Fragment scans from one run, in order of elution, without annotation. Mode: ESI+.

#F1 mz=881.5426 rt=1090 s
m_z = np.array([723.413, 739.408, 724.417, 740.411, 287.146, 331.173, 375.198, 881.543, 199.094, 271.152, 243.120, 623.324, 200.102, 214.117, 551.303, 419.225, 651.355, 257.136, 725.420, 463.251, 244.128, 274.139])
int = np.array([100, 93, 38, 37, 19, 19, 16, 16, 15, 15, 14, 14, 13, 13, 13, 12, 12, 11, 10, 9, 9, 9])

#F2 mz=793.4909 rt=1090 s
m_z = np.array([635.361, 651.356, 636.364, 652.359, 287.146, 243.121, 535.272, 331.173, 200.102, 463.251, 199.094, 375.199, 214.118, 285.131, 230.112, 271.152, 329.157, 793.492, 274.139, 244.127, 257.136, 563.303])
int = np.array([100, 91, 33, 28, 25, 17, 17, 16, 15, 15, 13, 12, 12, 11, 11, 10, 10, 10, 9, 9, 9, 8])

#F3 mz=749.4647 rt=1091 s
m_z = np.array([591.335, 607.330, 592.339, 243.120, 608.333, 287.147, 230.113, 200.102, 491.246, 331.172, 419.225, 199.095, 285.131, 329.158, 272.123, 274.139, 259.116, 271.152, 214.117, 519.278, 375.199, 749.464])
int = np.array([100, 91, 27, 26, 24, 23, 17, 16, 15, 15, 14, 13, 13, 11, 11, 10, 10, 9, 9, 9, 8, 8])

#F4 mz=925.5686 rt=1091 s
m_z = np.array([767.439, 783.435, 768.442, 784.437, 667.351, 375.199, 271.152, 243.120, 331.173, 287.146, 419.225, 214.118, 595.330, 925.569, 200.102, 507.277, 463.251, 199.094, 257.136, 274.138, 244.128, 769.444])
int = np.array([100, 93, 40, 35, 18, 17, 17, 16, 16, 15, 15, 14, 14, 14, 13, 12, 11, 11, 11, 10, 10, 9])

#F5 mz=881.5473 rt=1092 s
m_z = np.array([723.414, 739.409, 724.416, 740.412, 331.173, 287.146, 243.120, 623.324, 375.200, 271.152, 881.543, 199.094, 200.102, 551.303, 419.225, 257.136, 214.117, 463.250, 230.113, 274.138, 651.356, 725.419])
int = np.array([100, 96, 38, 34, 19, 17, 16, 16, 14, 14, 13, 13, 13, 12, 12, 12, 12, 11, 10, 10, 10, 10])

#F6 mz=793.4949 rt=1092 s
m_z = np.array([635.361, 651.355, 636.363, 652.358, 287.147, 243.120, 535.272, 331.174, 200.102, 214.118, 375.199, 230.112, 199.094, 271.152, 463.251, 793.491, 285.131, 329.157, 419.225, 274.139, 244.128, 679.386])
int = np.array([100, 93, 33, 29, 25, 20, 17, 15, 15, 15, 14, 12, 12, 12, 12, 11, 11, 10, 10, 10, 10, 9])

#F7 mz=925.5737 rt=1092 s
m_z = np.array([767.440, 783.434, 768.442, 784.438, 243.120, 271.152, 595.328, 287.146, 419.224, 331.173, 925.568, 375.199, 667.349, 200.102, 463.252, 214.118, 507.277, 274.139, 257.136, 769.445, 199.094, 795.468])
int = np.array([100, 94, 37, 35, 19, 19, 18, 17, 16, 15, 15, 15, 14, 13, 12, 11, 11, 11, 11, 10, 10, 10])

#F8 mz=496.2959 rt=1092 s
m_z = np.array([417.228, 425.225, 417.729, 367.184, 425.727, 419.226, 463.251, 197.078, 331.172, 367.686, 287.147, 435.219, 418.232, 295.145, 473.291, 198.085, 199.132, 281.172, 226.952, 395.216, 309.159, 199.093])
int = np.array([100, 64, 39, 36, 30, 25, 20, 19, 18, 14, 13, 13, 13, 13, 12, 11, 11, 11, 11, 10, 10, 10])

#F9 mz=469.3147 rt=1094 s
m_z = np.array([469.315, 467.291, 467.792, 199.133])
int = np.array([100, 15, 12, 3])

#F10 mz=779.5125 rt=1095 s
m_z = np.array([779.512, 305.249, 199.133])
int = np.array([100, 6, 3])

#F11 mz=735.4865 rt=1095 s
m_z = np.array([735.486, 305.249, 199.134])
int = np.array([100, 2, 2])

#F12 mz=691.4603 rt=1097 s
m_z = np.array([691.459, 305.248])
int = np.array([100, 3])

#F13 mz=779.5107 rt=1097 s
m_z = np.array([779.512, 199.133])
int = np.array([100, 3])

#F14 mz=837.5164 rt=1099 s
m_z = np.array([695.382, 679.387, 696.385, 680.391, 287.147, 331.173, 243.121, 200.102, 214.118, 507.278, 199.095, 375.199, 271.152, 579.299, 419.227, 697.388, 837.518, 681.393, 257.136, 230.113, 274.139, 329.157])
int = np.array([100, 87, 35, 29, 15, 10, 9, 8, 8, 8, 8, 8, 8, 7, 7, 7, 6, 6, 6, 6, 6, 5])

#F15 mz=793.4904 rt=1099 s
m_z = np.array([651.356, 635.361, 652.359, 636.365, 287.146, 243.121, 331.173, 535.271, 463.250, 375.199, 214.118, 200.102, 199.094, 653.362, 271.152, 329.158, 793.491, 274.139, 637.367, 230.113, 285.131, 419.225])
int = np.array([100, 88, 33, 30, 13, 11, 9, 9, 8, 7, 7, 7, 7, 7, 6, 6, 6, 6, 6, 6, 6, 5])

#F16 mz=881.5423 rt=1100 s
m_z = np.array([739.408, 723.413, 740.412, 724.416, 331.173, 287.146, 243.121, 551.304, 741.414, 375.199, 271.152, 725.420, 214.118, 419.225, 881.542, 623.324, 257.136, 463.251, 200.102, 199.094, 274.139, 651.355])
int = np.array([100, 84, 36, 32, 10, 10, 9, 9, 8, 8, 8, 8, 8, 8, 8, 7, 6, 6, 6, 5, 5, 5])

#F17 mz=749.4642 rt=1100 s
m_z = np.array([607.330, 591.335, 608.334, 592.338, 243.120, 287.147, 491.246, 331.173, 200.102, 230.113, 285.131, 199.094, 419.225, 274.139, 609.336, 593.340, 329.157, 519.277, 272.123, 259.116, 214.118, 749.464])
int = np.array([100, 85, 28, 21, 14, 11, 9, 8, 8, 8, 8, 7, 7, 7, 7, 6, 6, 5, 5, 5, 5, 5])

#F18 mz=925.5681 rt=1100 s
m_z = np.array([783.435, 767.440, 784.437, 768.443, 785.441, 287.146, 243.120, 271.152, 595.329, 375.199, 769.445, 214.117, 331.173, 925.569, 667.350, 199.094, 419.226, 463.251, 257.136, 695.382, 200.102, 230.113])
int = np.array([100, 87, 36, 33, 10, 10, 9, 9, 8, 8, 8, 8, 8, 8, 7, 7, 7, 7, 6, 6, 6, 5])

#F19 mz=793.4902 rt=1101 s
m_z = np.array([651.356, 635.361, 652.359, 636.364, 287.147, 243.120, 535.272, 331.173, 463.251, 200.102, 375.199, 271.152, 214.118, 199.094, 230.113, 653.362, 274.139, 329.157, 793.490, 637.367, 285.132, 563.304])
int = np.array([100, 87, 33, 26, 14, 11, 10, 10, 9, 8, 8, 7, 7, 7, 6, 6, 6, 6, 6, 6, 5, 5])

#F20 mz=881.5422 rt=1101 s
m_z = np.array([739.408, 723.413, 740.412, 724.416, 331.173, 287.147, 271.152, 551.303, 375.199, 725.418, 881.543, 243.120, 623.324, 741.414, 200.102, 214.118, 199.094, 419.225, 463.252, 257.136, 274.139, 651.356])
int = np.array([100, 87, 39, 32, 11, 10, 9, 9, 9, 9, 9, 9, 9, 9, 8, 8, 8, 7, 7, 6, 5, 5])

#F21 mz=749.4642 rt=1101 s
m_z = np.array([607.330, 591.335, 608.333, 592.338, 243.120, 287.147, 331.173, 491.247, 230.112, 200.102, 285.131, 419.225, 199.094, 274.139, 609.334, 329.157, 214.117, 593.341, 272.124, 749.466, 259.116, 519.277])
int = np.array([100, 79, 29, 24, 15, 12, 10, 10, 9, 8, 8, 8, 7, 7, 6, 6, 5, 5, 5, 5, 5, 5])

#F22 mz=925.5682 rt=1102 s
m_z = np.array([783.434, 767.439, 784.438, 768.442, 271.152, 785.439, 595.329, 287.147, 243.120, 769.446, 925.568, 667.350, 375.199, 419.226, 331.173, 200.102, 199.094, 214.117, 507.277, 463.251, 257.137, 230.112])
int = np.array([100, 88, 39, 33, 10, 10, 10, 10, 9, 9, 9, 9, 9, 8, 8, 7, 7, 7, 7, 7, 6, 6])

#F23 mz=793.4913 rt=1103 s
m_z = np.array([651.355, 635.360, 652.359, 636.364, 287.146, 243.120, 535.272, 200.102, 463.251, 375.199, 331.173, 214.118, 653.361, 230.112, 199.094, 329.157, 271.151, 637.366, 793.489, 274.138, 285.131, 563.303])
int = np.array([100, 88, 32, 26, 15, 11, 9, 9, 8, 8, 8, 7, 7, 7, 7, 7, 7, 6, 6, 6, 6, 5])

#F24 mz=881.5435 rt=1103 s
m_z = np.array([739.408, 723.413, 740.411, 724.416, 331.173, 243.121, 287.146, 375.199, 741.414, 271.152, 551.303, 881.543, 623.325, 199.094, 419.225, 214.118, 725.419, 257.136, 463.251, 274.138, 200.102, 244.128])
int = np.array([100, 80, 35, 29, 12, 9, 9, 8, 8, 8, 8, 7, 7, 7, 7, 7, 6, 6, 6, 6, 6, 6])

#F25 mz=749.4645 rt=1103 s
m_z = np.array([607.330, 591.335, 608.333, 592.338, 243.120, 287.146, 230.113, 491.246, 274.139, 331.173, 200.101, 285.131, 419.225, 199.094, 272.123, 214.117, 609.335, 749.463, 244.127, 593.341, 259.115, 329.157])
int = np.array([100, 81, 28, 25, 16, 13, 10, 9, 8, 8, 8, 7, 7, 7, 7, 6, 6, 5, 5, 5, 5, 4])

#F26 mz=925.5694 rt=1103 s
m_z = np.array([783.434, 767.439, 784.437, 768.443, 785.441, 925.569, 287.147, 271.152, 214.118, 375.199, 243.120, 769.445, 331.174, 199.094, 667.352, 257.136, 419.225, 595.329, 463.252, 200.101, 695.381, 230.113])
int = np.array([100, 84, 38, 34, 10, 9, 9, 9, 9, 9, 9, 8, 8, 7, 7, 7, 7, 6, 6, 6, 6, 5])

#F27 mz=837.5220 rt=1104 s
m_z = np.array([695.381, 679.387, 696.384, 680.390, 287.147, 331.173, 243.120, 507.277, 579.298, 200.101, 199.094, 375.199, 697.388, 681.394, 837.516, 271.151, 214.118, 244.128, 419.226, 257.136, 230.113, 274.138])
int = np.array([100, 84, 36, 31, 15, 11, 11, 9, 8, 8, 8, 8, 7, 7, 7, 7, 7, 6, 6, 6, 6, 5])

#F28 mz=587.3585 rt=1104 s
m_z = np.array([587.359, 513.779, 505.783, 215.128, 227.200, 199.133, 514.281, 506.284, 307.264, 325.274])
int = np.array([100, 10, 8, 5, 5, 4, 4, 3, 3, 3])

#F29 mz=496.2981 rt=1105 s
m_z = np.array([417.228, 425.225, 417.730, 425.726, 367.183, 419.226, 463.252, 331.172, 197.079, 435.221, 287.148, 426.229, 473.290, 198.086, 395.215, 418.231, 295.144, 375.200, 402.223, 111.041, 271.151, 403.231])
int = np.array([100, 89, 37, 33, 32, 28, 23, 20, 16, 16, 14, 14, 13, 12, 12, 12, 12, 11, 11, 11, 11, 10])

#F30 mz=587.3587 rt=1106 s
m_z = np.array([587.358, 215.127, 513.778, 199.133, 514.280, 307.262, 505.781, 227.202, 325.274, 552.337, 552.839])
int = np.array([100, 6, 4, 4, 4, 3, 3, 3, 2, 2, 2])

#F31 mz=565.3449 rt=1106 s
m_z = np.array([565.345, 199.133, 491.764, 226.951, 483.769, 215.128, 227.200, 492.268, 325.275, 307.263])
int = np.array([100, 7, 6, 5, 5, 5, 4, 3, 2, 2])

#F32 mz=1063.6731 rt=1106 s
m_z = np.array([1063.675, 765.422, 1061.640, 199.133, 215.128, 875.573])
int = np.array([100, 3, 3, 2, 2, 2])

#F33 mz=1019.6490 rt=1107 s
m_z = np.array([1019.648, 215.129, 199.133, 1017.623])
int = np.array([100, 2, 2, 2])

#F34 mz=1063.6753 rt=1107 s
m_z = np.array([1063.674, 765.421, 1061.639, 199.133])
int = np.array([100, 2, 2, 2])

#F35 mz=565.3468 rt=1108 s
m_z = np.array([565.345, 530.324, 226.951, 215.128, 199.133, 90.977, 227.200, 491.765, 483.765, 530.828])
int = np.array([100, 6, 6, 4, 4, 3, 3, 3, 2, 2])

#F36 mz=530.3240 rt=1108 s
m_z = np.array([530.324, 199.133, 227.201, 387.198, 109.101])
int = np.array([100, 11, 11, 2, 2])

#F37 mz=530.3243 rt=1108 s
m_z = np.array([530.324, 199.133, 227.201, 228.204, 200.137, 109.102, 371.203])
int = np.array([100, 12, 11, 3, 2, 2, 2])

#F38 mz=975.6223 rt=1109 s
m_z = np.array([975.621, 199.133, 973.584])
int = np.array([100, 3, 2])

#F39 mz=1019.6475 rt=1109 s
m_z = np.array([1019.647, 199.134, 1017.610])
int = np.array([100, 3, 2])

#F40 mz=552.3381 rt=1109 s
m_z = np.array([552.337, 199.133, 227.200])
int = np.array([100, 10, 8])

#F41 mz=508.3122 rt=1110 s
m_z = np.array([508.311, 227.201, 199.132, 109.102])
int = np.array([100, 11, 10, 3])

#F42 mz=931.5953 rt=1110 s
m_z = np.array([931.596, 281.248, 199.133, 215.128])
int = np.array([100, 2, 2, 2])

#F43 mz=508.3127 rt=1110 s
m_z = np.array([508.311, 199.133, 227.200, 109.101])
int = np.array([100, 11, 10, 3])

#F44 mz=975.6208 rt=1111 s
m_z = np.array([975.622, 199.133, 215.128, 973.592])
int = np.array([100, 4, 3, 2])

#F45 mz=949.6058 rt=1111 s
m_z = np.array([949.606, 199.132, 947.567, 947.626, 323.259])
int = np.array([100, 8, 6, 3, 2])

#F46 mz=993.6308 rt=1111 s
m_z = np.array([993.632, 199.133, 991.598, 991.651, 851.459, 835.464, 323.258, 836.464, 852.464])
int = np.array([100, 9, 8, 7, 5, 5, 3, 3, 2])

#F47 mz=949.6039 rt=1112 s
m_z = np.array([949.606, 199.133, 947.567, 947.623, 323.259, 807.431, 791.438, 200.136, 227.202, 73.028])
int = np.array([100, 7, 7, 5, 3, 2, 2, 2, 2, 2])

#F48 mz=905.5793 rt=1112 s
m_z = np.array([905.581, 199.133, 903.541, 226.951, 903.598, 323.258, 215.127])
int = np.array([100, 7, 5, 4, 3, 3, 3])

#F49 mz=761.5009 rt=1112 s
m_z = np.array([761.502, 184.073, 185.077, 86.096, 125.000])
int = np.array([100, 27, 4, 4, 4])

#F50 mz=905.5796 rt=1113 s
m_z = np.array([905.580, 199.133, 226.952, 903.602, 903.543, 763.406, 90.977, 747.412])
int = np.array([100, 5, 5, 4, 4, 2, 2, 2])

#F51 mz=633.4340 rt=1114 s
m_z = np.array([633.433, 631.414, 226.953, 631.388, 631.888])
int = np.array([100, 4, 4, 3, 3])

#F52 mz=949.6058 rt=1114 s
m_z = np.array([949.606, 791.440, 807.434, 947.626, 792.443, 808.439, 199.133, 947.570, 443.225, 271.152, 323.259, 619.329])
int = np.array([100, 11, 11, 10, 6, 5, 5, 4, 3, 3, 2, 2])

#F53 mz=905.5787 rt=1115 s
m_z = np.array([905.580, 903.600, 763.406, 747.413, 226.951, 199.134, 903.540, 748.418, 90.977, 764.411, 323.258, 329.156])
int = np.array([100, 6, 6, 5, 5, 5, 3, 3, 3, 2, 2, 1])

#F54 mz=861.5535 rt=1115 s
m_z = np.array([861.554, 199.133, 719.382, 703.387, 859.520, 859.577])
int = np.array([100, 7, 3, 3, 3, 2])

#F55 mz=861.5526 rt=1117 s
m_z = np.array([861.554, 859.573, 703.387, 719.382, 199.133, 720.386, 704.390])
int = np.array([100, 7, 6, 4, 4, 2, 2])

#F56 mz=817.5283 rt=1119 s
m_z = np.array([817.527, 353.266, 815.547, 90.977, 199.132, 659.362, 490.342, 354.270, 158.963])
int = np.array([100, 20, 4, 3, 3, 3, 3, 3, 2])

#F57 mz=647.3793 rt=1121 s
m_z = np.array([568.313, 576.312, 568.816, 576.813, 569.318, 577.315, 199.133, 215.128, 518.270, 285.132, 271.151, 624.378, 228.098, 329.157, 554.313, 624.880, 197.079, 200.102, 546.302, 241.104, 487.250, 503.247])
int = np.array([100, 92, 56, 47, 21, 19, 14, 14, 13, 12, 10, 9, 9, 8, 7, 7, 7, 7, 7, 7, 7, 6])

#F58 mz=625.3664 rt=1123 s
m_z = np.array([546.302, 554.299, 546.804, 554.800, 547.305, 555.301, 215.129, 226.952, 496.258, 199.133, 602.363, 271.152, 241.105, 625.368, 285.131, 198.087, 228.097, 496.759, 623.032, 197.079, 242.113, 545.294])
int = np.array([100, 82, 55, 45, 26, 18, 16, 15, 15, 12, 12, 10, 10, 9, 9, 9, 8, 8, 8, 8, 8, 8])

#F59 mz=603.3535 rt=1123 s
m_z = np.array([524.288, 532.286, 524.790, 532.787, 525.290, 533.289, 580.351, 197.079, 474.245, 215.128, 213.073, 459.221, 271.152, 443.226, 228.097, 199.134, 285.132, 241.105, 198.086, 510.292, 184.072, 580.852])
int = np.array([100, 70, 55, 42, 19, 17, 14, 14, 13, 12, 10, 10, 10, 10, 9, 9, 9, 8, 8, 8, 8, 7])

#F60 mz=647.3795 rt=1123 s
m_z = np.array([568.314, 576.312, 568.816, 576.814, 569.317, 215.128, 577.315, 518.269, 271.151, 199.132, 624.373, 197.079, 285.132, 329.156, 554.316, 228.097, 241.105, 518.774, 633.346, 243.119, 569.817, 647.377])
int = np.array([100, 77, 63, 49, 21, 13, 12, 12, 10, 10, 9, 8, 8, 8, 8, 8, 7, 7, 7, 7, 6, 6])

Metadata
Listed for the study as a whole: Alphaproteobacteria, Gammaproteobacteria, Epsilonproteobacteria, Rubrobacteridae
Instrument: maXis
Preparation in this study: Cultures (100 mL, mostly ASW/HD 1:10) grown 3-5 days; biomass extracted with acetone, reconstituted in acetonitrile; UPLC C18 column, positive ESI, Bruker maXis HD QToF, data-dependent MS/MS.
Material: bacterial cells
Method: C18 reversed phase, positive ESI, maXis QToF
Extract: acetone extract of biomass
Dataset: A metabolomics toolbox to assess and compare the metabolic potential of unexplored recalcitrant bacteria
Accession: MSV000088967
